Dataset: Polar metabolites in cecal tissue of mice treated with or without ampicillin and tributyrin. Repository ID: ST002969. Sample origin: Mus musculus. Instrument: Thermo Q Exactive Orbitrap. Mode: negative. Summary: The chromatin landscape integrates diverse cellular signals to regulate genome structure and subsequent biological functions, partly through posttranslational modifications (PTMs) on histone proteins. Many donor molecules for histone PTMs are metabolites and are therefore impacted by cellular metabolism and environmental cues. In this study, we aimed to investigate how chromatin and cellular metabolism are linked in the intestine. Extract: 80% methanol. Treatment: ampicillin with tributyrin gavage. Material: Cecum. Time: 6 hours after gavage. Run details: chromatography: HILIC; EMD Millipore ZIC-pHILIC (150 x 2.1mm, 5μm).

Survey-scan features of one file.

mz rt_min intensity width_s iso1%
841.170 17.03 5.6e4 25 -
831.181 17.03 5.3e4 23 32
353.073 17.05 9.7e4 27 -
153.000 17.05 9.2e4 31 -
497.210 17.06 5.4e4 18 15
59.014 17.08 9.1e4 23 -
146.046 17.11 2.7e5 39 -
189.052 17.15 6.9e4 15 -
573.964 17.15 2.7e5 19 27
603.966 17.15 9.6e4 15 12
723.915 17.15 5.5e4 15 22
292.923 17.18 5.8e4 17 -
641.922 17.18 8.4e4 15 13
196.895 17.21 6.8e4 21 -
216.928 17.21 6.7e4 44 -
267.018 17.21 5.6e4 19 -
625.950 17.21 1.4e5 15 12
527.971 17.21 7.7e4 19 12
543.945 17.21 5.1e4 15 13
84.009 17.24 4.2e5 212 4
402.995 17.24 1.5e5 13 -
383.062 17.24 7.0e4 36 -
96.960 17.24 6.9e4 15 -
242.997 17.24 6.3e4 13 -
619.174 17.24 7.1e4 15 25
296.008 17.27 2.7e5 42 -
106.041 17.27 2.5e5 9 -
277.002 17.27 9.6e4 17 -
107.036 17.27 9.1e4 8 -
289.115 17.27 8.6e4 15 -
260.125 17.27 5.6e4 17 -
242.115 17.27 5.3e4 15 -
700.982 17.28 6.0e4 15 20
261.007 17.30 1.6e5 21 13
371.062 17.30 1.1e5 15 -
685.008 17.31 1.1e5 15 19
587.031 17.31 7.3e4 15 21
193.035 17.33 2.5e5 17 9
111.009 17.33 8.7e4 13 -
433.045 17.33 7.7e4 23 -
129.056 17.33 6.3e4 93 -
100.988 17.33 5.2e4 15 -
149.045 17.37 8.1e4 17 -
481.051 17.37 8.0e4 15 14
460.028 17.37 7.8e4 17 13
772.219 17.37 7.6e4 34 34
72.994 17.40 1.0e5 25 -
202.997 17.40 7.0e4 36 -
258.992 17.40 6.4e4 23 -
174.947 17.40 5.9e4 67 -
525.035 17.44 6.9e4 27 29
128.010 17.46 3.6e5 17 -
106.041 17.46 2.1e5 6 -
182.997 17.46 1.9e5 19 -
88.988 17.46 1.3e5 48 -
116.929 17.46 5.2e4 65 -
439.054 17.47 4.2e5 12 16
455.086 17.47 2.7e5 14 17
453.070 17.47 9.6e4 27 -
454.089 17.47 7.6e4 14 -
469.101 17.47 6.8e4 17 17
88.041 17.50 2.0e5 321 -
83.025 17.50 1.3e5 71 -
164.957 17.50 1.2e5 62 -
404.014 17.50 6.3e4 12 -
239.077 17.50 5.1e4 69 -
742.069 17.50 2.5e5 16 27
652.172 17.50 7.6e4 14 23
152.986 17.53 1.7e5 19 -
335.062 17.53 8.0e4 35 -
420.046 17.53 6.6e4 14 -
242.034 17.53 6.5e4 21 -
620.021 17.53 6.4e4 16 14
536.069 17.53 6.1e4 14 17
124.007 17.56 4.9e5 19 -
152.002 17.59 3.1e5 18 -
106.041 17.59 1.6e5 6 -
175.036 17.59 1.1e5 18 -
241.060 17.59 6.0e4 35 -
356.999 17.59 5.8e4 18 -
519.053 17.63 5.1e4 14 13
221.030 17.66 3.1e5 16 11
213.007 17.66 2.1e5 21 -
118.051 17.66 1.5e5 168 -
59.014 17.66 6.7e4 6 -
322.078 17.66 5.5e4 23 -
515.126 17.66 1.8e5 25 21
441.070 17.66 6.1e4 16 14
217.976 17.69 1.3e5 18 -
111.009 17.69 1.0e5 21 -
159.030 17.69 5.9e4 62 -
188.020 17.69 5.4e4 16 -
445.016 17.70 5.6e4 16 12
90.028 17.72 1.8e5 40 -
318.094 17.72 8.5e4 18 -
275.088 17.75 1.9e5 16 16
307.151 17.75 6.4e4 27 -
59.014 17.75 6.3e4 10 -
188.982 17.75 5.4e4 29 -
395.023 17.79 2.0e5 16 12
115.040 17.79 7.8e4 14 -
225.007 17.79 6.0e4 27 -
873.274 17.79 5.1e5 18 33
118.999 17.82 3.1e5 25 3
427.053 17.82 1.0e5 14 16
72.994 17.82 9.4e4 20 -
192.023 17.82 7.3e4 39 -
111.009 17.85 1.1e5 16 -
419.068 17.85 6.4e4 14 -
243.062 17.89 3.4e5 16 11
261.073 17.89 3.1e5 18 11
211.034 17.89 9.1e4 27 -
371.538 17.89 6.9e4 16 36
165.040 17.92 3.9e5 33 -
291.018 17.92 2.4e5 18 13
170.991 17.92 2.0e5 23 -
120.994 17.92 5.8e4 19 -
304.079 17.92 5.5e4 17 -
100.988 17.92 5.3e4 6 -
744.085 17.92 4.2e5 16 26
475.061 17.92 1.0e5 14 14
289.068 17.95 3.8e5 14 11
313.004 17.95 5.7e4 25 -
643.118 17.96 1.3e5 16 24
546.076 17.96 7.6e4 18 43
494.096 17.96 5.1e4 21 26
554.063 17.96 5.1e4 17 43
271.057 17.98 2.6e5 17 10
149.009 17.98 1.0e5 21 -
136.007 17.98 6.4e4 19 -
247.057 18.02 2.9e5 15 -
230.997 18.02 1.0e5 17 -
190.036 18.02 8.4e4 15 -
100.988 18.02 6.5e4 11 -
207.992 18.02 5.2e4 15 -
111.009 18.05 1.3e5 8 -
205.035 18.05 5.9e4 17 -
246.992 18.08 4.6e5 21 9
106.041 18.08 3.8e5 8 -
259.013 18.08 2.9e5 17 -
229.047 18.08 2.5e5 15 12
338.066 18.08 8.0e4 15 -
243.018 18.08 5.5e4 17 -
567.181 18.09 6.5e4 13 27
168.981 18.11 2.4e5 15 -
179.020 18.14 6.3e4 11 -
307.060 18.14 5.3e4 15 -
456.136 18.15 9.4e4 19 17
709.122 18.15 9.1e4 11 26
453.126 18.15 7.6e4 23 -
769.061 18.15 6.6e4 9 27
731.105 18.15 5.4e4 9 23
218.013 18.17 1.0e5 11 -
72.994 18.17 8.6e4 19 -
260.077 18.17 6.3e4 15 -
353.051 18.17 5.1e4 11 -
633.128 18.18 3.0e5 11 22
588.075 18.18 2.6e5 15 20
195.051 18.20 3.9e5 22 7
132.030 18.20 2.4e5 7 -
104.035 18.20 1.9e5 42 -
134.018 18.20 1.3e5 7 -
145.014 18.20 1.2e5 7 -
174.041 18.20 1.1e5 7 -
103.004 18.20 9.3e4 7 -
59.014 18.20 7.4e4 32 -
671.084 18.21 1.5e5 11 25
747.078 18.21 1.4e5 11 26
709.039 18.21 8.7e4 13 25
121.030 18.24 1.1e5 90 -
275.089 18.24 5.9e4 9 -
785.033 18.24 1.2e5 9 35
822.990 18.24 7.7e4 11 28
107.036 18.27 5.2e4 7 -
707.036 18.27 7.9e4 9 26
690.058 18.27 5.8e4 17 43
688.060 18.30 2.1e5 19 -
482.961 18.30 2.1e5 17 10
808.974 18.30 9.2e4 15 34
706.035 18.30 8.9e4 11 49
667.064 18.30 5.5e4 17 -
307.151 18.33 1.3e5 11 13
762.969 18.33 5.1e4 17 -
306.067 18.36 9.9e4 19 42
72.994 18.36 8.9e4 11 -
170.021 18.36 8.8e4 13 -
289.140 18.36 5.2e4 9 -
725.013 18.36 5.1e5 17 32
689.055 18.36 1.9e5 19 -
553.165 18.36 1.3e5 11 24
838.899 18.36 5.1e4 7 87
554.124 18.39 2.0e5 15 22
324.047 18.42 1.9e5 11 23
343.025 18.42 1.9e5 9 34
103.040 18.42 1.5e5 12 -
131.083 18.42 8.0e4 8 -
154.062 18.42 5.9e4 34 -
82.041 18.52 3.5e5 308 -
98.956 18.52 1.7e5 15 -
302.839 18.52 9.5e4 15 -
134.916 18.52 6.2e4 13 -
106.041 18.55 3.0e5 13 -
180.922 18.55 1.9e5 14 -
180.931 18.55 1.6e5 33 -
107.036 18.55 8.5e4 12 -
129.007 18.58 6.2e4 15 -
354.847 18.58 5.2e4 21 -
112.052 18.61 4.3e5 14 -
322.838 18.61 3.4e5 21 -
268.870 18.61 3.0e5 23 -
160.949 18.61 2.0e5 29 -
320.822 18.61 1.8e5 21 -
131.083 18.61 1.8e5 21 -
198.905 18.61 6.8e4 27 -
129.056 18.61 6.4e4 641 -
146.953 18.61 5.8e4 27 -
322.821 18.61 5.3e4 21 -
118.958 18.61 5.1e4 29 -
268.887 18.65 5.0e5 23 -
236.861 18.65 2.9e5 23 -
212.921 18.65 2.2e5 25 -
282.867 18.65 1.2e5 23 -
102.963 18.65 1.1e5 29 -
270.885 18.65 1.1e5 23 -
228.975 18.65 7.7e4 19 -
131.961 18.65 6.8e4 27 -
366.828 18.65 6.6e4 19 -
518.756 18.65 2.0e5 21 8
488.746 18.65 1.9e5 21 8
490.762 18.65 1.4e5 21 -
602.718 18.65 1.4e5 19 8
460.751 18.65 1.1e5 19 -
520.772 18.65 9.4e4 21 7
572.707 18.65 8.5e4 21 11
504.741 18.65 7.5e4 21 7
686.680 18.65 6.9e4 25 10
542.697 18.65 6.4e4 21 9
492.760 18.65 6.3e4 21 9
544.713 18.65 5.2e4 19 -
139.976 18.68 2.6e5 33 -
72.970 18.68 2.1e5 33 -
296.882 18.68 1.9e5 21 -
72.994 18.68 1.7e5 23 -
83.025 18.68 1.6e5 83 -
352.849 18.68 1.6e5 21 -
145.052 18.68 9.4e4 6 -
92.026 18.68 6.5e4 8 -
404.784 18.68 5.8e4 19 -
99.020 18.68 5.0e4 138 -
458.735 18.68 9.3e4 21 5
574.723 18.68 5.8e4 25 8
350.833 18.71 4.6e5 21 -
312.937 18.71 2.2e5 15 -
182.910 18.71 1.7e5 27 -
352.831 18.71 1.4e5 19 -
184.926 18.71 1.2e5 27 -
324.836 18.71 1.0e5 21 -
166.054 18.71 5.9e4 48 -
128.912 18.71 5.6e4 14 -
118.931 18.71 5.5e4 27 -
130.964 18.74 2.3e5 29 -
154.915 18.74 8.7e4 25 -
97.984 18.74 6.3e4 33 -
115.040 18.77 9.9e4 127 -
114.990 18.77 8.0e4 8 -
94.981 18.77 7.1e4 69 -
586.744 18.78 6.4e4 12 10
306.864 18.81 2.0e5 13 -
336.875 18.81 9.3e4 12 -
502.782 18.81 9.3e4 12 6
472.772 18.81 9.2e4 14 6
474.788 18.81 7.2e4 14 7
444.777 18.81 6.3e4 14 -
112.052 18.84 4.2e5 67 -
252.913 18.84 2.5e5 14 -
334.859 18.84 2.3e5 13 -
280.908 18.84 1.3e5 15 -
304.849 18.84 9.6e4 13 -
336.857 18.84 5.0e4 12 -
486.808 18.84 7.9e4 10 -
456.798 18.84 7.5e4 10 -
458.814 18.84 6.7e4 10 8
570.770 18.84 5.8e4 12 -
222.903 18.87 3.7e5 14 -
196.947 18.87 2.1e5 17 -
72.994 18.87 1.4e5 8 -
220.887 18.87 1.3e5 14 -
296.963 18.87 7.5e4 15 -
554.796 18.88 6.5e4 10 -
318.885 18.90 2.6e5 13 -
168.952 18.90 2.2e5 15 -
290.890 18.90 2.1e5 13 -
166.936 18.90 1.7e5 15 -
288.875 18.90 1.1e5 10 -
138.942 18.90 1.1e5 15 -
213.002 18.90 6.9e4 21 -
184.947 18.90 6.8e4 12 -
224.901 18.90 5.6e4 12 -
254.912 18.90 5.1e4 15 -
440.824 18.91 8.8e4 12 6
470.834 18.91 7.9e4 12 9
442.839 18.91 7.0e4 12 5
604.071 18.91 5.4e4 15 20
236.939 18.93 3.5e5 13 -
264.934 18.93 2.8e5 13 -
204.913 18.93 1.6e5 13 -
320.901 18.93 1.0e5 13 -
356.862 18.93 7.1e4 13 -
386.873 18.93 5.1e4 12 -
538.822 18.94 7.1e4 12 11
606.810 18.94 5.2e4 10 -
484.871 18.94 5.1e4 12 10
456.876 18.94 5.1e4 12 -
302.911 18.97 3.8e5 15 -
72.994 18.97 2.3e5 8 -
90.028 18.97 1.8e5 91 -
304.927 18.97 1.5e5 15 -
116.035 18.97 8.1e4 131 -
358.878 18.97 7.8e4 12 -
150.983 18.97 5.8e4 19 -
182.931 18.97 5.8e4 15 -
454.861 18.97 8.8e4 12 10
522.848 18.97 8.5e4 13 8
464.842 18.97 5.6e4 12 -
494.853 18.97 5.2e4 12 -
274.916 19.00 2.8e5 13 -
112.946 19.00 1.2e5 8 -
332.922 19.00 1.2e5 13 -
272.901 19.00 1.1e5 15 -
340.888 19.00 1.0e5 15 -
370.899 19.00 1.0e5 13 -
372.914 19.00 7.1e4 13 -
86.995 19.00 5.3e4 29 -
590.836 19.01 7.3e4 12 10
258.992 19.03 1.7e5 23 -
342.904 19.03 1.3e5 12 -
280.989 19.03 6.9e4 29 -
157.012 19.03 6.3e4 25 -
506.874 19.04 1.3e5 13 9
574.862 19.04 1.1e5 15 10
478.879 19.04 8.5e4 13 9
468.897 19.04 8.5e4 15 8
448.869 19.04 8.4e4 13 6
440.902 19.04 7.7e4 13 9
476.863 19.04 7.6e4 13 7
446.853 19.04 7.3e4 13 7
546.867 19.04 6.4e4 13 -
544.851 19.04 6.4e4 13 -
536.884 19.04 5.6e4 15 10
516.856 19.04 5.5e4 13 -
72.994 19.06 2.4e5 8 -
112.946 19.06 1.2e5 10 -
642.850 19.07 6.3e4 13 12
108.007 19.10 4.8e5 29 -
164.957 19.10 2.1e5 35 -
168.973 19.10 1.7e5 23 -
384.935 19.10 1.6e5 19 -
102.957 19.10 1.2e5 23 -
140.978 19.10 7.4e4 25 -
394.917 19.10 7.1e4 17 -
438.887 19.10 9.9e4 17 -
326.930 19.13 2.7e5 17 -
150.963 19.13 2.7e5 25 -
354.925 19.13 2.5e5 21 -
106.041 19.13 2.1e5 8 -
228.932 19.13 1.2e5 19 -
254.926 19.13 7.5e4 23 -
392.902 19.13 7.3e4 13 -
422.912 19.13 7.2e4 17 -
235.046 19.13 7.1e4 10 -
424.928 19.13 6.4e4 11 -
490.900 19.13 2.7e5 19 9
452.923 19.13 2.4e5 17 9
462.905 19.13 1.8e5 19 9
460.890 19.13 1.7e5 19 -
520.911 19.13 1.5e5 15 10
498.866 19.13 8.4e4 21 -
492.916 19.13 7.8e4 17 8
122.968 19.16 2.7e5 25 -
324.914 19.16 2.2e5 17 -
113.025 19.16 1.6e5 31 -
166.957 19.16 7.8e4 27 -
68.996 19.16 6.9e4 36 -
144.975 19.16 6.6e4 36 -
116.072 19.16 5.2e4 183 -
558.888 19.17 2.2e5 21 10
626.875 19.17 1.3e5 27 11
530.893 19.17 1.2e5 19 9
500.882 19.17 9.2e4 19 8
596.865 19.17 7.5e4 27 -
694.863 19.17 6.4e4 29 11
598.881 19.17 6.2e4 27 -
568.870 19.17 5.9e4 27 9
470.871 19.17 5.4e4 19 -
256.927 19.19 3.1e5 21 -
80.012 19.19 2.5e5 31 -
128.981 19.19 2.3e5 33 -
356.941 19.19 1.7e5 17 -
220.954 19.19 6.8e4 15 -
206.950 19.19 5.6e4 25 -
